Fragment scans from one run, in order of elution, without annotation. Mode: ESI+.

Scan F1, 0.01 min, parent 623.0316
[393.9635,19] [413.9703,14] [415.9640,12] [455.9831,18] [475.9895,20] [477.9850,35] [540.0037,89] [541.0071,11] [558.0151,30] [623.0317,100]

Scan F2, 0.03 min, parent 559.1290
[161.8504,3] [392.9118,3] [443.1596,3] [559.1283,100]

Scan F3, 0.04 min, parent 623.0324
[331.9429,11] [393.9625,20] [413.9706,14] [415.9656,12] [455.9819,17] [475.9893,20] [477.9850,33] [540.0033,86] [558.0150,27] [623.0316,100]

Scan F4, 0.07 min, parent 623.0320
[393.9636,19] [413.9694,14] [415.9654,14] [455.9815,17] [475.9891,21] [477.9848,35] [540.0039,86] [541.0064,11] [558.0145,31] [623.0320,100]

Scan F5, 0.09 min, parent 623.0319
[331.9434,10] [393.9630,18] [413.9706,13] [415.9658,11] [455.9828,17] [475.9887,19] [477.9847,33] [540.0031,82] [558.0155,28] [623.0320,100]

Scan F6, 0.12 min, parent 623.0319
[331.9425,9] [393.9629,17] [413.9702,11] [415.9665,11] [455.9812,13] [475.9884,19] [477.9846,30] [540.0040,79] [558.0150,24] [623.0316,100]

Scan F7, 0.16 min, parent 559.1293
[220.9125,3] [288.9111,6] [350.8899,3] [368.1980,4] [389.3443,3] [396.8362,3] [429.8316,4] [459.1311,4] [557.1491,6] [559.1302,100]

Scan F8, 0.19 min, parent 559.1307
[180.9628,3] [274.9097,3] [313.1964,3] [383.8842,4] [405.8414,3] [559.1317,100]

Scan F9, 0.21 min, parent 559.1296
[162.9589,4] [164.9841,3] [342.8921,3] [401.8470,4] [406.8615,4] [559.1307,100]

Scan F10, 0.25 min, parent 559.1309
[90.9439,14] [150.9711,21] [158.9394,11] [164.9024,5] [216.9029,8] [220.9147,14] [226.9307,8] [234.9334,7] [288.9077,7] [559.1285,100]

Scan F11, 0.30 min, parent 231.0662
[130.8985,24] [132.9140,36] [148.9095,25] [166.9216,100] [176.9184,27] [184.9346,51] [194.9218,21] [202.9472,36] [212.9332,18] [231.0666,24]

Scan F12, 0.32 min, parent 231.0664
[132.9119,21] [148.9093,36] [158.9070,34] [166.9223,100] [168.9017,14] [176.9195,12] [184.9341,59] [194.9217,24] [202.9460,29] [212.9324,17]

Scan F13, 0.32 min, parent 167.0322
[73.0119,10] [74.9893,10] [84.9251,80] [102.9402,8] [132.9352,13] [132.9857,45] [136.9741,8] [149.0179,8] [150.9983,100] [151.9980,15]

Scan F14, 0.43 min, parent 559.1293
[164.8968,4] [559.1292,100]

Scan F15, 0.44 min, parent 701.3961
[622.0136,7] [644.0092,22] [698.3846,7] [701.3937,100]

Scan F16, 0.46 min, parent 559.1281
[133.0647,4] [383.8305,4] [559.1282,100]

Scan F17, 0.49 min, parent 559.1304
[84.9271,4] [239.1016,3] [366.8172,4] [406.0349,4] [559.1298,100]

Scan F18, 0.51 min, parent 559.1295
[137.0355,5] [162.9489,5] [164.8981,5] [216.8896,5] [220.9130,6] [389.0148,4] [452.7890,4] [455.9831,5] [506.2850,5] [559.1292,100]

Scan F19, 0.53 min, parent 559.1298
[157.0819,4] [239.0574,4] [281.2417,3] [412.3195,3] [413.6523,4] [523.0901,3] [559.1293,100]

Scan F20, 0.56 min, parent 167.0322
[73.0103,14] [74.9901,8] [84.9254,53] [93.0035,7] [114.9737,12] [132.9861,80] [149.0196,15] [150.9991,100] [151.9989,14] [167.0313,10]

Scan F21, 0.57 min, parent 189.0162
[73.0096,7] [114.9743,6] [132.9865,47] [149.0198,25] [150.9989,93] [151.9999,11] [167.0326,23] [168.9606,5] [169.0116,100] [170.0139,13]

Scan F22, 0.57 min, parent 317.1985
[119.0573,13] [162.9510,15] [175.0893,11] [207.0134,39] [209.0145,11] [223.0465,22] [225.0254,100] [226.0253,25] [227.0196,15] [241.0051,16]

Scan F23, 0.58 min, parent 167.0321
[73.0102,9] [74.9898,11] [84.9251,8] [114.9736,12] [132.9862,59] [133.9868,8] [149.0197,10] [150.9992,100] [151.9990,16] [167.0313,7]

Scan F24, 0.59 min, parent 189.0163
[73.0105,5] [114.9731,8] [132.9861,47] [133.9893,6] [149.0192,24] [150.9993,100] [151.9986,12] [167.0321,17] [169.0117,96] [170.0126,14]

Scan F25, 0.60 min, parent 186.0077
[74.9901,20] [114.9229,32] [132.9358,35] [132.9861,33] [149.0192,30] [150.9488,51] [150.9991,84] [167.0331,38] [168.9607,32] [169.0121,100]

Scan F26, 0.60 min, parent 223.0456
[150.9480,13] [150.9976,25] [169.0113,19] [188.9526,21] [190.9790,63] [191.9868,13] [206.9623,28] [207.0136,71] [208.9924,100] [209.9966,11]

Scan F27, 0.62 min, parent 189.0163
[114.9729,9] [132.9861,47] [133.9852,11] [149.0189,25] [150.9498,6] [150.9992,91] [151.9993,11] [167.0325,29] [169.0116,100] [170.0126,13]

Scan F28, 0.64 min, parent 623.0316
[393.9637,19] [413.9697,12] [415.9669,13] [455.9822,17] [475.9895,18] [477.9847,33] [540.0040,90] [541.0063,10] [558.0150,29] [623.0319,100]

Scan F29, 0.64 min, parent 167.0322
[73.0091,9] [84.9252,57] [90.8710,7] [91.0240,8] [114.9736,10] [132.9867,66] [149.0183,10] [150.9492,8] [150.9983,100] [151.9995,15]

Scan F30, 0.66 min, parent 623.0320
[331.9433,10] [393.9632,19] [413.9710,13] [415.9657,11] [455.9830,17] [475.9904,19] [477.9849,32] [540.0036,83] [558.0149,31] [623.0312,100]

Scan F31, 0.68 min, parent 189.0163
[73.0132,7] [98.9423,6] [128.0328,5] [132.9865,21] [149.0193,21] [150.9988,100] [151.9992,8] [167.0312,12] [169.0106,79] [170.0166,7]

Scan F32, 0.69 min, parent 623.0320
[393.9636,19] [413.9697,13] [415.9660,12] [455.9817,18] [475.9893,22] [477.9854,32] [540.0037,87] [541.0066,10] [558.0142,29] [623.0314,100]

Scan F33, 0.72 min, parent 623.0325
[331.9433,11] [393.9622,21] [413.9699,14] [415.9650,12] [455.9818,19] [475.9890,22] [477.9857,32] [540.0040,90] [558.0153,31] [623.0317,100]

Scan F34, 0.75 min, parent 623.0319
[331.9426,11] [393.9633,19] [413.9705,11] [415.9659,13] [455.9823,19] [475.9895,18] [477.9847,34] [540.0036,89] [558.0144,27] [623.0316,100]

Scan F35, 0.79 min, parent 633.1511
[310.8763,4] [424.8821,4] [622.0332,9] [631.1780,5] [633.1498,100]

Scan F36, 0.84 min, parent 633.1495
[439.1084,4] [499.3690,4] [557.3760,6] [622.0358,10] [631.3712,15] [633.1520,100]

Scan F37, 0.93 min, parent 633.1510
[246.9202,4] [261.0438,4] [290.0244,5] [536.9420,4] [631.1675,8] [633.1487,100]

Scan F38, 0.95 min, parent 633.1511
[372.0730,4] [436.9083,5] [622.0258,3] [633.1519,100]

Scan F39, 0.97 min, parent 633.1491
[188.8930,4] [337.1552,4] [376.0337,4] [421.1601,4] [450.4925,4] [496.0173,4] [631.1672,5] [633.1498,100]

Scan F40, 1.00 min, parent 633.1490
[357.0501,5] [395.4091,5] [458.8403,5] [507.1081,6] [633.1525,100]

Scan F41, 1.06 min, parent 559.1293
[403.1414,3] [497.3433,13] [498.3457,5] [527.3188,13] [528.3196,4] [541.3362,7] [557.3253,4] [559.1283,100]

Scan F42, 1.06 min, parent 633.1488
[355.0582,4] [597.2848,5] [631.1677,5] [633.1505,100]

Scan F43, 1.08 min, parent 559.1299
[180.9629,6] [225.0396,4] [351.8591,4] [497.3429,8] [499.3172,5] [541.3298,5] [559.1297,100]

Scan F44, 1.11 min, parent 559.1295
[152.9245,4] [214.9004,3] [446.0002,3] [476.9846,3] [557.1439,3] [559.1287,100]

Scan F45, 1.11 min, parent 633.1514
[438.8247,5] [442.8443,4] [622.0280,9] [631.1762,5] [633.1514,100]

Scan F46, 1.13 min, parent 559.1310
[90.9440,4] [459.1196,4] [557.3029,5] [559.1282,100]

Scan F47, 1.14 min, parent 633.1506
[443.1716,6] [622.0308,8] [631.1676,6] [633.1498,100]

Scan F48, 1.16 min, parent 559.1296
[325.8778,4] [355.1459,3] [374.8711,3] [400.8303,3] [444.9010,5] [481.0297,3] [559.1294,100]

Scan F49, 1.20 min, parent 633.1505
[218.9444,3] [357.0497,4] [602.0237,4] [622.0223,6] [631.1684,9] [633.1497,100]

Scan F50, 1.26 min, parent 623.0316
[331.9433,10] [393.9635,19] [413.9706,12] [415.9669,10] [455.9826,16] [475.9890,19] [477.9857,30] [540.0034,83] [558.0145,26] [623.0312,100]

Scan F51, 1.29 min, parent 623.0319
[331.9446,11] [393.9627,17] [413.9696,11] [415.9664,10] [455.9824,14] [475.9890,16] [477.9856,30] [540.0041,81] [558.0157,27] [623.0312,100]

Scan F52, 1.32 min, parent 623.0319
[331.9425,10] [393.9629,22] [413.9701,11] [415.9663,12] [455.9824,16] [475.9884,17] [477.9861,33] [540.0035,91] [558.0162,30] [623.0319,100]

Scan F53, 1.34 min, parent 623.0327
[331.9410,11] [393.9633,20] [413.9698,13] [415.9667,11] [455.9812,17] [475.9890,22] [477.9843,36] [540.0039,93] [558.0157,27] [623.0319,100]

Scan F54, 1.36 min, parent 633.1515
[405.2950,4] [431.4478,4] [479.9730,4] [555.3554,18] [556.3488,4] [633.1505,100]

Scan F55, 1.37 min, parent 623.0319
[331.9433,11] [393.9633,16] [413.9708,12] [415.9668,10] [455.9829,16] [475.9893,19] [477.9853,33] [540.0039,86] [558.0152,28] [623.0320,100]

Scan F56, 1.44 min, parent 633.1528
[226.9319,6] [622.0225,9] [633.1512,100]

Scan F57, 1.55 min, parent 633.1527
[223.0479,5] [317.1245,5] [436.9103,5] [499.1521,6] [631.1771,6] [633.1522,100]

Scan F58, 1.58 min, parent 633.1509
[266.9238,4] [386.7922,5] [387.9184,4] [429.3698,5] [460.9706,5] [569.2700,6] [622.0300,5] [631.1670,5] [633.1510,100]

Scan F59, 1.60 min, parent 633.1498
[317.0914,4] [405.4867,5] [470.2683,4] [622.0392,7] [633.1500,100]

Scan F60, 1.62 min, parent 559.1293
[499.3215,25] [500.3241,9] [557.3639,100] [559.1297,44]

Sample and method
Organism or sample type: Rivulariaceae (cyanobacteria)
MS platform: maXis
Method: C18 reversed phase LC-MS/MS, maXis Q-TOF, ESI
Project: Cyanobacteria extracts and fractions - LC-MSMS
